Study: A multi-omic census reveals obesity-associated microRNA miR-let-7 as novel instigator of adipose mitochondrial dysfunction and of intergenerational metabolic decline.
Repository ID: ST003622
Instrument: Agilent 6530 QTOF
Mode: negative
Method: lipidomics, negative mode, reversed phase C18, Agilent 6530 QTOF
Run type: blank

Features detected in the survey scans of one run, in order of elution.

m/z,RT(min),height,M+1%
889.002,14.20,1.0e3,-
695.022,14.21,1.7e3,-
422.131,14.21,1.5e3,-
212.103,14.21,1.5e3,-
171.102,14.21,1.3e3,-
662.028,14.21,1.1e3,-
181.070,14.21,1.1e3,-
644.982,14.21,1.1e3,-
375.002,14.21,9.9e2,-
179.063,14.22,1.4e3,-
1029.022,14.22,1.3e3,-
808.984,14.22,9.4e2,-
367.037,14.23,1.2e3,-
624.980,14.23,9.4e2,-
161.049,14.23,9.2e2,-
239.004,14.23,1.4e3,-
448.041,14.23,1.2e3,-
384.176,14.23,1.2e3,-
261.140,14.23,1.1e3,-
303.007,14.23,1.1e3,-
483.015,14.23,1.1e3,-
157.126,14.23,1.0e3,-
1111.016,14.23,9.5e2,-
212.097,14.24,1.1e3,-
294.183,14.24,1.1e3,-
381.172,14.24,1.0e3,-
989.011,14.24,9.7e2,-
297.246,14.25,1.1e3,-
448.027,14.25,1.0e3,-
594.988,14.25,1.0e3,-
1648.984,14.25,9.9e2,-
233.033,14.26,1.7e3,-
456.029,14.26,1.2e3,-
1064.812,14.26,9.3e2,-
195.084,14.27,1.3e3,-
909.032,14.27,9.7e2,-
1073.003,14.28,1.1e3,-
793.006,14.28,1.0e3,-
788.983,14.28,9.2e2,-
631.012,14.28,9.2e2,-
142.151,14.28,9.2e2,-
375.179,14.28,1.4e3,-
221.002,14.28,1.3e3,-
676.992,14.28,1.1e3,-
383.012,14.28,1.0e3,-
1102.997,14.28,1.0e3,-
157.122,14.28,1.0e3,-
370.012,14.30,1.4e3,-
1183.002,14.30,1.2e3,-
890.978,14.31,1.0e3,-
896.021,14.31,9.3e2,-
295.232,14.31,9.2e2,-
527.999,14.32,1.3e3,-
445.995,14.32,1.2e3,-
827.024,14.32,1.1e3,-
403.127,14.33,1.0e3,-
520.969,14.33,1.8e3,-
568.998,14.33,1.5e3,-
289.031,14.33,1.5e3,-
449.021,14.33,1.4e3,-
157.127,14.33,1.1e3,-
531.011,14.34,1.3e3,-
297.247,14.34,1.1e3,-
939.012,14.34,1.0e3,-
991.011,14.34,9.8e2,-
435.166,14.34,9.7e2,-
821.016,14.34,9.3e2,-
142.120,14.35,1.4e3,-
520.910,14.35,1.4e3,-
445.989,14.35,1.3e3,-
370.022,14.35,1.2e3,-
155.083,14.35,1.1e3,-
889.007,14.35,1.1e3,-
455.197,14.35,1.0e3,-
985.005,14.35,9.7e2,-
786.012,14.35,9.6e2,-
261.138,14.35,9.4e2,-
676.996,14.36,1.0e3,-
179.062,14.37,1.3e3,-
181.069,14.37,1.2e3,-
793.015,14.37,1.2e3,-
309.179,14.37,1.2e3,-
363.140,14.37,1.1e3,-
463.193,14.37,1.1e3,-
644.976,14.37,9.6e2,-
422.133,14.38,1.6e3,-
322.992,14.38,1.0e3,-
1031.011,14.38,1.0e3,-
498.030,14.38,1.0e3,-
624.973,14.38,9.6e2,-
989.009,14.38,9.5e2,-
758.032,14.38,1.2e3,-
199.062,14.39,9.4e2,-
170.010,14.40,1.4e3,-
486.994,14.40,1.3e3,-
401.132,14.40,1.3e3,-
1076.977,14.40,9.9e2,-
870.982,14.40,9.5e2,-
775.017,14.42,1.4e3,-
478.991,14.42,1.0e3,-
138.023,14.42,9.2e2,-
195.085,14.42,1.2e3,-
261.139,14.43,1.2e3,-
939.000,14.43,1.2e3,-
385.003,14.43,1.1e3,-
467.014,14.43,1.1e3,-
990.998,14.43,9.2e2,-
627.213,14.43,9.1e2,-
520.911,14.44,1.3e3,-
221.010,14.45,1.1e3,-
1208.044,14.45,9.5e2,-
367.030,14.46,1.2e3,-
146.973,14.46,1.2e3,-
483.139,14.46,1.0e3,-
